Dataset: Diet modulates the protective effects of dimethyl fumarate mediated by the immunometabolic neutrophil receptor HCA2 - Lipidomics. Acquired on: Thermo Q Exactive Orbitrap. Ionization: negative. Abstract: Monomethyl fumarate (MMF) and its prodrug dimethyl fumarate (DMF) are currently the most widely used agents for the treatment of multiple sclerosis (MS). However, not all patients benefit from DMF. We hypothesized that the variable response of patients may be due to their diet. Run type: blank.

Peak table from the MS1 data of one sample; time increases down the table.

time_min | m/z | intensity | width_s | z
35.94 | 553.804 | 1.9e4 | 14 | -
35.94 | 778.493 | 1.8e4 | 10 | -
35.94 | 650.869 | 1.8e4 | 38 | -
35.94 | 639.340 | 1.7e4 | 19 | -
35.94 | 699.479 | 1.6e4 | 11 | -
35.94 | 671.882 | 1.5e4 | 20 | -
35.96 | 923.823 | 2.6e4 | 31 | -
35.96 | 919.080 | 2.2e4 | 35 | -
35.96 | 997.323 | 1.9e4 | 9 | -
35.96 | 768.900 | 1.9e4 | 16 | -
35.98 | 636.828 | 2.4e4 | 88 | -
35.98 | 1365.978 | 2.3e4 | 16 | -
35.98 | 704.896 | 2.2e4 | 10 | -
35.98 | 647.861 | 1.9e4 | 32 | -
35.98 | 876.867 | 1.8e4 | 18 | -
36.00 | 902.838 | 2.3e4 | 44 | -
36.00 | 896.837 | 1.7e4 | 8 | -
36.03 | 1554.734 | 2.8e4 | 20 | -
36.03 | 834.849 | 2.7e4 | 44 | -
36.03 | 1192.754 | 2.4e4 | 33 | -
36.03 | 740.848 | 2.3e4 | 17 | -
36.03 | 1150.797 | 2.0e4 | 38 | -
36.03 | 919.809 | 2.0e4 | 9 | -
36.03 | 1432.781 | 2.0e4 | 17 | -
36.03 | 696.878 | 2.0e4 | 10 | -
36.03 | 964.823 | 2.0e4 | 44 | -
36.03 | 1098.807 | 1.9e4 | 15 | -
36.05 | 480.954 | 1.9e4 | 9 | -
36.05 | 886.820 | 1.8e4 | 42 | -
36.05 | 783.104 | 1.8e4 | 6 | -
36.05 | 891.723 | 1.7e4 | 28 | -
36.05 | 1196.736 | 1.7e4 | 10 | -
36.05 | 1286.770 | 1.7e4 | 9 | -
36.07 | 964.743 | 2.0e4 | 6 | -
36.07 | 821.499 | 1.6e4 | 8 | -
36.09 | 707.824 | 2.8e4 | 33 | -
36.09 | 1051.776 | 2.8e4 | 37 | -
36.09 | 380.885 | 2.5e4 | 99 | -
36.09 | 900.648 | 2.3e4 | 29 | -
36.09 | 883.649 | 2.2e4 | 36 | -
36.09 | 1128.749 | 2.2e4 | 21 | -
36.09 | 735.461 | 2.0e4 | 13 | -
36.09 | 1210.990 | 2.0e4 | 10 | -
36.09 | 1065.309 | 1.9e4 | 21 | -
36.09 | 371.901 | 1.8e4 | 7 | -
36.09 | 685.866 | 1.8e4 | 7 | -
36.11 | 976.846 | 2.5e4 | 36 | -
36.11 | 639.837 | 1.9e4 | 8 | -
36.11 | 936.839 | 1.9e4 | 10 | -
36.11 | 1109.896 | 1.7e4 | 27 | -
36.13 | 1206.769 | 2.5e4 | 12 | -
36.13 | 579.873 | 2.1e4 | 50 | -
36.13 | 650.776 | 2.0e4 | 9 | -
36.13 | 553.804 | 2.0e4 | 11 | -
36.13 | 652.837 | 2.0e4 | 32 | -
36.13 | 752.460 | 1.9e4 | 8 | -
36.13 | 379.157 | 1.6e4 | 9 | -
36.13 | 872.805 | 1.5e4 | 15 | -
36.15 | 916.630 | 2.5e4 | 29 | -
36.15 | 1008.781 | 2.1e4 | 20 | -
36.15 | 502.780 | 1.8e4 | 35 | -
36.15 | 1119.764 | 1.8e4 | 16 | -
36.15 | 935.800 | 1.7e4 | 13 | -
36.15 | 718.856 | 1.6e4 | 21 | -
36.15 | 788.812 | 1.6e4 | 18 | -
36.18 | 516.796 | 2.2e4 | 29 | -
36.18 | 991.809 | 1.9e4 | 12 | -
36.18 | 742.875 | 1.7e4 | 12 | -
36.20 | 715.849 | 2.8e4 | 56 | -
36.20 | 1218.783 | 2.7e4 | 24 | -
36.20 | 784.536 | 2.6e4 | 71 | -
36.20 | 966.738 | 2.5e4 | 13 | -
36.20 | 924.787 | 2.2e4 | 74 | -
36.20 | 729.477 | 2.2e4 | 52 | -
36.20 | 723.434 | 1.9e4 | 12 | -
36.20 | 929.334 | 1.9e4 | 18 | -
36.20 | 594.882 | 1.6e4 | 8 | -
36.20 | 778.494 | 1.4e4 | 16 | -
36.22 | 760.779 | 2.5e4 | 42 | -
36.22 | 695.402 | 2.4e4 | 57 | -
36.22 | 987.069 | 2.1e4 | 23 | -
36.22 | 992.774 | 2.0e4 | 19 | -
36.22 | 1139.806 | 2.0e4 | 11 | -
36.22 | 1109.026 | 1.9e4 | 15 | -
36.22 | 938.709 | 1.7e4 | 8 | -
36.25 | 691.452 | 2.2e4 | 56 | -
36.25 | 1405.746 | 2.1e4 | 18 | -
36.25 | 718.445 | 1.9e4 | 35 | -
36.25 | 896.755 | 1.8e4 | 34 | -
36.27 | 755.747 | 2.8e4 | 82 | -
36.27 | 856.799 | 1.8e4 | 16 | -
36.29 | 1070.795 | 2.0e4 | 11 | -
36.29 | 480.954 | 1.8e4 | 12 | -
36.29 | 646.941 | 1.7e4 | 24 | -
36.29 | 731.835 | 1.7e4 | 11 | -
36.29 | 367.907 | 1.7e4 | 17 | -
36.29 | 555.839 | 1.5e4 | 20 | -
36.29 | 571.869 | 1.5e4 | 19 | -
36.31 | 701.776 | 2.2e4 | 26 | -
36.31 | 828.767 | 1.8e4 | 32 | -
